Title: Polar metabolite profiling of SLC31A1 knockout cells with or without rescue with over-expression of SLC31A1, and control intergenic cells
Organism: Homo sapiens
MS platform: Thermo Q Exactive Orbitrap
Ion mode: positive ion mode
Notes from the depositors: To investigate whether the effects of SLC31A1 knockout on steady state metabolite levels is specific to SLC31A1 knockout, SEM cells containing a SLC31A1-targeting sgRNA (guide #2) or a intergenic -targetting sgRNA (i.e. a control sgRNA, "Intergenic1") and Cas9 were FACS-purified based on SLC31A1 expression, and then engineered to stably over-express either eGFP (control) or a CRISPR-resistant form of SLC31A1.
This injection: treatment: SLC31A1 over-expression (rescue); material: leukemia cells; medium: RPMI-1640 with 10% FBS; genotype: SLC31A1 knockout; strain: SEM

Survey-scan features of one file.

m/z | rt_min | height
786.525 | 1.73 | 1.2e6
777.585 | 1.73 | 1.1e6
764.559 | 1.73 | 1.1e6
98.984 | 1.73 | 1.1e6
779.541 | 1.73 | 1.0e6
761.516 | 1.73 | 9.9e5
84.510 | 1.73 | 9.5e5
674.439 | 1.73 | 7.7e5
87.621 | 1.73 | 7.5e5
907.608 | 1.73 | 7.1e5
729.591 | 1.73 | 7.1e5
800.578 | 1.73 | 6.9e5
87.174 | 1.73 | 6.9e5
774.542 | 1.73 | 6.8e5
702.471 | 1.73 | 6.6e5
87.845 | 1.73 | 4.7e5
778.574 | 1.76 | 2.6e6
678.507 | 1.76 | 2.3e6
662.439 | 1.76 | 2.3e6
666.434 | 1.76 | 2.1e6
689.559 | 1.76 | 1.9e6
692.449 | 1.76 | 1.8e6
787.665 | 1.76 | 1.7e6
532.305 | 1.76 | 1.6e6
275.112 | 1.76 | 1.5e6
716.523 | 1.76 | 1.4e6
406.243 | 1.76 | 1.3e6
460.328 | 1.76 | 1.3e6
704.487 | 1.76 | 1.3e6
702.540 | 1.76 | 1.2e6
399.250 | 1.76 | 1.0e6
562.351 | 1.76 | 1.0e6
81.618 | 1.76 | 1.0e6
78.286 | 1.76 | 9.9e5
802.595 | 1.76 | 9.7e5
90.065 | 1.76 | 9.5e5
438.379 | 1.76 | 7.7e5
449.348 | 1.76 | 7.5e5
630.554 | 1.76 | 7.0e5
140.011 | 1.76 | 7.0e5
82.950 | 1.76 | 6.4e5
259.154 | 1.76 | 6.2e5
729.526 | 1.76 | 4.9e5
556.304 | 1.79 | 3.0e6
731.606 | 1.79 | 2.8e6
751.544 | 1.79 | 2.8e6
78.174 | 1.79 | 2.7e6
572.335 | 1.79 | 2.5e6
664.456 | 1.79 | 2.3e6
634.408 | 1.79 | 2.2e6
822.635 | 1.79 | 2.1e6
87.509 | 1.79 | 2.1e6
87.735 | 1.79 | 2.1e6
78.173 | 1.79 | 1.8e6
580.361 | 1.79 | 1.6e6
811.668 | 1.79 | 1.5e6
842.662 | 1.79 | 1.5e6
780.589 | 1.79 | 1.1e6
765.526 | 1.79 | 1.1e6
728.557 | 1.79 | 1.0e6
596.334 | 1.79 | 9.5e5
84.730 | 1.79 | 8.7e5
825.619 | 1.79 | 8.2e5
82.951 | 1.79 | 7.9e5
303.232 | 1.79 | 7.9e5
78.285 | 1.79 | 7.8e5
866.661 | 1.79 | 7.3e5
826.630 | 1.79 | 7.1e5
90.176 | 1.79 | 6.9e5
78.502 | 1.79 | 6.6e5
594.413 | 1.79 | 6.4e5
636.423 | 1.81 | 2.7e6
508.303 | 1.81 | 2.5e6
322.201 | 1.81 | 2.4e6
87.622 | 1.81 | 2.2e6
594.377 | 1.81 | 2.2e6
442.037 | 1.81 | 1.8e6
415.211 | 1.81 | 1.7e6
87.733 | 1.81 | 1.4e6
691.546 | 1.81 | 1.3e6
606.377 | 1.81 | 1.3e6
726.540 | 1.81 | 1.3e6
502.041 | 1.81 | 1.2e6
694.465 | 1.81 | 1.2e6
305.174 | 1.81 | 1.2e6
510.392 | 1.81 | 1.1e6
393.259 | 1.81 | 9.3e5
329.005 | 1.81 | 8.4e5
570.355 | 1.81 | 7.8e5
650.402 | 1.81 | 7.4e5
446.992 | 1.81 | 6.0e5
524.336 | 1.84 | 2.4e6
528.272 | 1.84 | 2.2e6
620.393 | 1.84 | 1.7e6
275.127 | 1.84 | 1.5e6
574.350 | 1.84 | 1.2e6
548.334 | 1.84 | 1.1e6
508.376 | 1.84 | 1.1e6
624.387 | 1.84 | 1.1e6
785.652 | 1.84 | 9.8e5
